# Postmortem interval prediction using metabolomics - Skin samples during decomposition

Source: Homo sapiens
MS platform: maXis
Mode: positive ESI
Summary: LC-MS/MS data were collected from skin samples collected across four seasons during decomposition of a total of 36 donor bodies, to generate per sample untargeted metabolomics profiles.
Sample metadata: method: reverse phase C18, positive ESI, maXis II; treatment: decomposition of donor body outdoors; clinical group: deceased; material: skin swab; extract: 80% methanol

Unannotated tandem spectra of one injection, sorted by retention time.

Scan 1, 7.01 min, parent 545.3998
strong (>30%): 337.099 545.395
medium (5-30%): 233.076 261.114 338.098 339.101
weak (<5%): 131.081 163.107 175.143 179.142 197.225 249.902 275.204 287.010 313.188 339.180 531.174 543.280

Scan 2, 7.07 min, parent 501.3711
strong (>30%): 501.374
medium (5-30%): 261.104
weak (<5%): 87.043 117.086 121.104 159.132 163.026 189.931 205.036 213.092 262.108 272.155 289.112 301.162 313.099 395.367 498.348 499.217

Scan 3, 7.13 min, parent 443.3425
strong (>30%): 443.346
medium (5-30%): 111.051 128.117 135.121 149.039 149.062 181.096 193.128 209.139 213.156 233.070 285.154 303.200 313.200 315.102 327.229 425.339 441.306

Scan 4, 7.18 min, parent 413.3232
strong (>30%): 413.317
medium (5-30%): 187.099 377.278 396.298 411.352
weak (<5%): 160.996 181.076 191.769 227.186 271.183 310.289 321.326 325.182 332.220 336.212 367.328 397.341 411.248

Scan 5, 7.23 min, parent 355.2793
strong (>30%): 355.279
medium (5-30%): 109.095 125.058 125.132 145.097 160.984 191.189 209.187 231.194 257.131 279.276 331.116 331.254 331.296 331.738 337.297 339.299 349.314

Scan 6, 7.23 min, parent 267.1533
strong (>30%): 267.154
medium (5-30%): 161.085 185.135 233.236 250.186

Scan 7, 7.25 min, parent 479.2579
strong (>30%): 479.262
medium (5-30%): 141.123 177.053 233.088 305.142 423.165 423.192 424.212 425.311 443.441 459.356 477.224 477.295 477.402
weak (<5%): 167.100 319.179 405.283 462.281

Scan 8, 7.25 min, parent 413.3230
strong (>30%): 413.325
medium (5-30%): 95.084 147.121 152.066 159.117 191.176 395.306 395.372 396.375 411.320 411.369
weak (<5%): 105.073 175.137 241.138 267.112 283.210 394.329 411.264

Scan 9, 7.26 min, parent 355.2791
strong (>30%): 355.275
medium (5-30%): 93.070 126.026 222.046 245.205 247.247 291.294 310.310 321.132 327.299 331.288 332.168 332.325 334.299 335.758 337.276 349.159 353.266

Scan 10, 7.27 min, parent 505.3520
strong (>30%): 505.347
medium (5-30%): 157.104 173.108 177.100 211.113 223.077 249.141 259.159 425.287 467.015 467.345 502.378 503.303 503.338
weak (<5%): 319.227 371.237 460.905 488.392

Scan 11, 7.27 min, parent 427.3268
strong (>30%): 111.118 182.117 187.139 199.146 213.157 215.143 265.254 283.264 310.266 340.253 341.273 354.250 381.318 392.348 393.345 409.287 409.327 411.336

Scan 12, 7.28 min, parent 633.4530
strong (>30%): 194.122 239.138 323.233 337.093 421.193 422.205 613.254 619.416 630.375 631.367 631.415
medium (5-30%): 149.052 223.086 247.171 338.100 488.310 630.422 631.218

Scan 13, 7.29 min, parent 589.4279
strong (>30%): 589.428
medium (5-30%): 177.129 245.138 261.195 295.205 395.180 395.224 411.360 429.365 532.192 587.224 587.262 587.298
weak (<5%): 277.173 293.126 385.307 398.224 587.419

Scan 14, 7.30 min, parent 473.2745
strong (>30%): 185.004 191.176 213.006 231.011 245.219 261.106 281.241 287.057 287.075 299.253 315.142 343.147 361.162 371.199 399.207 411.321 455.321 471.335

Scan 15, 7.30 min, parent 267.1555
strong (>30%): 267.152
medium (5-30%): 95.085 97.102 121.102 153.135 221.158

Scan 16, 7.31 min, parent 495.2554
strong (>30%): 441.207 479.386 493.349
medium (5-30%): 101.064 175.034 177.115 199.101 223.082 239.202 283.185 385.147 386.152 442.213 443.185 479.333 480.397 493.245 493.404

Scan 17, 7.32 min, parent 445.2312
strong (>30%): 443.330 445.227
medium (5-30%): 137.137 157.102 159.122 175.091 179.060 233.052 233.071 235.083 258.105 291.210 333.086 333.132 339.226 389.175 392.345 427.337

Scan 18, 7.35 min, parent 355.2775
strong (>30%): 355.281
medium (5-30%): 85.101 95.013 97.103 109.092 109.104 117.076 125.135 155.139 222.055 263.229 283.240 331.294 332.289 332.394 339.245 339.297 353.285

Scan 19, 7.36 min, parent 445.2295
strong (>30%): 443.326 445.231
medium (5-30%): 96.075 101.070 161.135 177.042 182.093 183.121 189.174 225.142 233.083 238.161 261.083 389.152 425.342 426.342 427.338 443.252

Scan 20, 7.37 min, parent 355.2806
strong (>30%): 355.276
medium (5-30%): 111.115 181.135 222.042 239.074 252.295 269.170 315.075 319.290 331.271 331.301 332.297 339.256 349.239 353.087 353.208 353.256
weak (<5%): 313.284

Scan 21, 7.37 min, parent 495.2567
strong (>30%): 126.068 133.096 155.086 165.141 169.042 177.115 181.154 233.163 241.065 241.193 283.205 297.175 321.152 401.174 441.214 493.264 493.345 495.252

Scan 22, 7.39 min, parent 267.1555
strong (>30%): 249.156 267.154
medium (5-30%): 230.197 250.165
weak (<5%): 198.871

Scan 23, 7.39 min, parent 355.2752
strong (>30%): 152.146 181.102 189.157 319.294 331.262 331.300
medium (5-30%): 97.053 126.131 217.199 225.065 233.059 309.263 314.286 331.198 336.834 337.315 339.273 339.303

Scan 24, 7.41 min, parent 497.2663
strong (>30%): 495.256 497.272
medium (5-30%): 125.096 139.111 161.137 165.130 173.066 203.133 281.225 295.215 323.220 441.207 442.203 459.257 462.355 467.172 495.335 495.371

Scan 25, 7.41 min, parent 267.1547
strong (>30%): 267.156
medium (5-30%): 125.097 226.953 247.143 249.138 265.115 265.143
weak (<5%): 151.182

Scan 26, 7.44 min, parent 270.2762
strong (>30%): 270.280
medium (5-30%): 224.138 233.207
weak (<5%): 102.084 174.961 210.126 233.183 268.157

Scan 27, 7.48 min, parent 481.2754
strong (>30%): 479.261 481.270
medium (5-30%): 133.067 159.070 169.126 178.097 190.150 191.008 263.127 339.296 425.218 466.356 478.301
weak (<5%): 244.122 324.292 442.918 463.323 479.345

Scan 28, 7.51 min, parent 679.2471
strong (>30%): 337.102 365.131
medium (5-30%): 338.115 366.098 366.131
weak (<5%): 115.061 157.126 185.114 273.172 337.037 365.021 366.061 367.122 377.375 472.312 676.467 677.430 677.488

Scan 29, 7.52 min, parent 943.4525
strong (>30%): 601.308 602.307
medium (5-30%): 171.120 238.182 239.109 259.024 315.101 433.428 483.335 513.327 545.253 551.370 573.307 575.336 601.213 601.253 602.258 725.558

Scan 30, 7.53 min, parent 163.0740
strong (>30%): 163.075
medium (5-30%): 105.035

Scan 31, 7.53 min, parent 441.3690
strong (>30%): 95.087 121.106 149.134 205.161 217.195 219.172 219.219 233.081 239.161 245.228 295.207 313.257 357.264 368.317 423.362 424.380 439.307 441.367

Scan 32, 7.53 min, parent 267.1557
strong (>30%): 267.154
weak (<5%): 140.082

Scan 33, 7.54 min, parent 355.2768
strong (>30%): 177.158 183.208 191.176 233.139 294.275 301.294 313.268 315.297 317.212 330.296 331.227 331.270 331.310 335.292 350.317 353.165 353.242 353.299

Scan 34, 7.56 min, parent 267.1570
strong (>30%): 267.153
medium (5-30%): 137.100 183.139 209.119 240.255 249.143

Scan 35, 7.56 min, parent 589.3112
strong (>30%): 117.090 587.405
medium (5-30%): 101.100 115.077 175.130 227.092 233.177 245.095 291.212 296.130 349.243 367.253 397.223 405.257 411.279 411.357 533.256 572.441

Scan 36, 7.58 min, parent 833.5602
strong (>30%): 833.549
medium (5-30%): 147.889 193.081 216.112 225.079 233.042 315.106 353.063 365.133 367.139 369.206 377.292 403.268 430.372 479.350 517.184 552.295 559.311

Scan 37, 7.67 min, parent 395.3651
strong (>30%): 395.366
medium (5-30%): 81.053 111.120 135.100 135.113 147.116 159.109 159.127 160.121 172.123 203.176 215.151 253.133 282.232 314.290 319.209 375.305 393.333

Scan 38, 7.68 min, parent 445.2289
strong (>30%): 443.332 445.224
medium (5-30%): 95.085 127.115 159.120 165.142 173.078 179.039 191.184 213.118 233.069 234.059 345.272 365.334 389.177 427.280 427.308 443.268

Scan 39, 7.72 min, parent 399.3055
strong (>30%): 125.061 143.069 399.305
medium (5-30%): 89.053 97.065 98.070 125.043 133.099 143.006 185.122 219.104 239.232 281.244 282.161 311.305 337.307 381.302 397.344

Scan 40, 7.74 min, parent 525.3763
strong (>30%): 525.373
medium (5-30%): 523.359
weak (<5%): 83.090 105.026 109.055 123.082 177.156 209.083 209.108 211.092 243.119 249.158 264.944 268.246 339.243 441.374 522.297 523.280

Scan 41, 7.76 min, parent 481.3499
strong (>30%): 481.349
medium (5-30%): 169.092 203.176 207.097 227.089 243.096 291.248 339.275 479.305
weak (<5%): 149.099 177.082 189.108 217.177 277.221 289.180 358.279 363.333 462.287

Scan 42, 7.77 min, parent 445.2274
strong (>30%): 443.325 445.231
medium (5-30%): 95.076 116.102 125.137 141.059 179.039 179.064 191.098 233.037 267.257 333.077 334.102 353.288 389.167 424.329 425.343 443.274

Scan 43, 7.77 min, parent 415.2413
strong (>30%): 137.107 309.286 413.306 415.244
medium (5-30%): 97.067 131.921 141.157 183.175 185.119 209.053 225.221 229.108 245.159 245.212 265.161 311.282 396.355 413.356

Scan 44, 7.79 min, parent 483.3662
strong (>30%): 483.359
medium (5-30%): 107.083 119.078 125.086 189.066 189.101 227.113 239.233 239.244 481.292 481.349
weak (<5%): 93.070 125.035 135.082 281.150 281.260 441.261 445.374

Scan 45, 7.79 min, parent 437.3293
strong (>30%): 311.270 435.279 437.328
medium (5-30%): 187.149 188.158 191.171 225.166 239.141 240.138 267.211 324.267 325.287 327.256 349.275 350.254 392.283 417.357 421.340

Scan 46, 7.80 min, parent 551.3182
strong (>30%): 551.318
medium (5-30%): 95.085 189.109 312.066 407.228 451.284 477.216 549.349
weak (<5%): 99.044 123.111 207.135 227.197 266.185 337.116 449.219 492.366 496.364 549.255

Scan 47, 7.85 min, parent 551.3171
strong (>30%): 551.319
medium (5-30%): 451.244 451.275 477.238
weak (<5%): 164.080 299.248 375.167 377.163 393.220 449.179 449.258 452.271 477.172 488.319 495.258 507.282 549.354 549.457

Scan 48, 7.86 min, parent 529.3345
strong (>30%): 195.063 251.056 269.059 325.131 381.187 527.397
medium (5-30%): 137.122 167.065 196.072 251.023 252.062 270.047 325.092 326.095 326.128 455.254 485.361 509.376

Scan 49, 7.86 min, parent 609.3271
strong (>30%): 553.241 553.276 609.327
medium (5-30%): 183.166 275.269 277.235 293.221 295.071 295.179 437.333 441.335 467.352 480.258 497.168 497.195 509.274 544.447 607.414

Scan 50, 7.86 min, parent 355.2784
strong (>30%): 85.104 95.015 117.074 125.090 182.165 184.091 247.237 259.079 331.295 332.315 335.324 353.304
medium (5-30%): 118.090 228.170 293.259 302.302 309.316 336.333

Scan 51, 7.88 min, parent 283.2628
strong (>30%): 111.079 125.132 157.128 163.151 209.886 243.057 265.238 266.258

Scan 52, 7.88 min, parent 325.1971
strong (>30%): 325.197
medium (5-30%): 95.086 271.135 283.255
weak (<5%): 229.191 305.114 306.162 309.314 323.325

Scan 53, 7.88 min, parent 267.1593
strong (>30%): 267.156
medium (5-30%): 98.970 113.060 125.088 227.040 231.166 249.166

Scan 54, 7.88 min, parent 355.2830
strong (>30%): 355.279
medium (5-30%): 107.089 175.143 222.052 231.147 235.204 241.271 243.016 298.158 308.294 313.268 313.314 331.299 334.069 352.326
weak (<5%): 353.335

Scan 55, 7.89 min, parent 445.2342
strong (>30%): 177.130 427.361 443.334
medium (5-30%): 106.052 175.150 179.066 187.105 196.970 199.111 205.110 233.022 258.943 259.036 315.226 411.352 424.329 425.383 429.296

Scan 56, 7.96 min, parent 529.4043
strong (>30%): 529.404
medium (5-30%): 95.052 151.114 172.096 173.131 185.128 187.152 191.180 199.135 248.165 319.180 325.135 351.185 449.347 453.188 468.353 469.354 509.463

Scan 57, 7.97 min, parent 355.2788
strong (>30%): 331.307 355.276
medium (5-30%): 181.160 187.115 189.947 227.187 239.239 243.198 245.187 313.276 332.301

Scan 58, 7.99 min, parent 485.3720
strong (>30%): 485.373
medium (5-30%): 109.063 184.098 185.084 187.129 209.113 243.206 267.119 271.111 325.323 395.339 409.341 429.281 451.431 467.292 483.303 483.316 483.391

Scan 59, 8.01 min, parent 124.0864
strong (>30%): 124.086
medium (5-30%): 123.087

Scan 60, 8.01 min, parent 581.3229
strong (>30%): 581.328
medium (5-30%): 95.086 173.130 177.013 207.105 219.010 227.117 238.993 279.076 289.168 325.080 391.319 443.341 469.215 511.286 525.255 578.335 579.441

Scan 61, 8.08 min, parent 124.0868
strong (>30%): 124.088
medium (5-30%): 123.091
weak (<5%): 123.450

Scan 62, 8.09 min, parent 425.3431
strong (>30%): 180.993 237.205 309.263 425.340
medium (5-30%): 119.090 121.092 135.115 139.079 167.094 177.107 199.107 224.012 229.179 241.053 311.113 329.227 367.122 367.171

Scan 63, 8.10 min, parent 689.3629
strong (>30%): 689.363
medium (5-30%): 117.093 118.095 176.144 197.003 233.176 291.218 325.212 389.256 395.201 479.250 497.267 505.327 545.280 563.371 633.321 671.518 687.506

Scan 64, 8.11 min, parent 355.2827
strong (>30%): 355.284
medium (5-30%): 97.099 143.022 149.087 168.155 243.161 243.199 245.192 297.086 313.272 331.296 332.292 334.274 339.297 344.036 349.281 353.287 353.313

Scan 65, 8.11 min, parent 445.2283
strong (>30%): 442.372 443.375
medium (5-30%): 97.104 149.129 177.027 189.164 217.193 234.194 235.096 287.221 382.371 427.359 445.233
weak (<5%): 95.076 233.036 258.242 289.240 426.392

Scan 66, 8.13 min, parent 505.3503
strong (>30%): 505.344
medium (5-30%): 139.077 171.104 180.984 251.191 277.199 309.273 342.228 347.262 463.359 463.396 464.343 465.297 481.329 481.370 482.330 482.377 503.334

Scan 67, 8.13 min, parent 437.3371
strong (>30%): 437.341
medium (5-30%): 95.084 175.131 175.152 183.110 199.144 231.217 249.191 279.264 295.267 303.241 306.223 414.359 419.330 419.355 419.421 420.398 421.340

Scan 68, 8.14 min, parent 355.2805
strong (>30%): 355.286
medium (5-30%): 99.059 114.083 177.132 221.163 234.207 295.302 313.292 330.061 331.276 331.305 332.284 333.265 335.331 339.228 349.311

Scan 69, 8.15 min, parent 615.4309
strong (>30%): 107.084 269.009 271.110 281.220 287.134 309.249 313.264 389.164 407.302 407.346 419.298 425.292 425.348 427.371 453.362 539.283 612.463 613.462

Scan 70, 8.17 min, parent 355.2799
strong (>30%): 355.285
medium (5-30%): 221.175 265.257 313.223 313.292 331.285 332.309

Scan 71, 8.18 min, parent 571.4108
strong (>30%): 111.112 569.421 571.404
medium (5-30%): 137.134 153.168 209.088 210.012 241.148 267.259 271.215 297.231 300.222 333.251 413.367 453.396 499.450 553.393 569.742

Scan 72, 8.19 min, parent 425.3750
strong (>30%): 245.222 425.372
medium (5-30%): 109.101 163.151 175.152 180.994 189.161 191.176 205.197 207.174 217.195 219.177 229.192 231.205 233.193 271.238 407.358 423.340

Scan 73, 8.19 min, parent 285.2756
strong (>30%): 285.275
medium (5-30%): 99.104 117.081 124.134 215.200 229.217 256.160
weak (<5%): 124.118

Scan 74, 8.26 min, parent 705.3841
strong (>30%): 705.375
medium (5-30%): 117.092 175.135 233.124 287.034 291.195 295.167 338.106 361.156 365.125 447.201 473.158 476.243 477.254 649.280 702.475 703.370 703.542
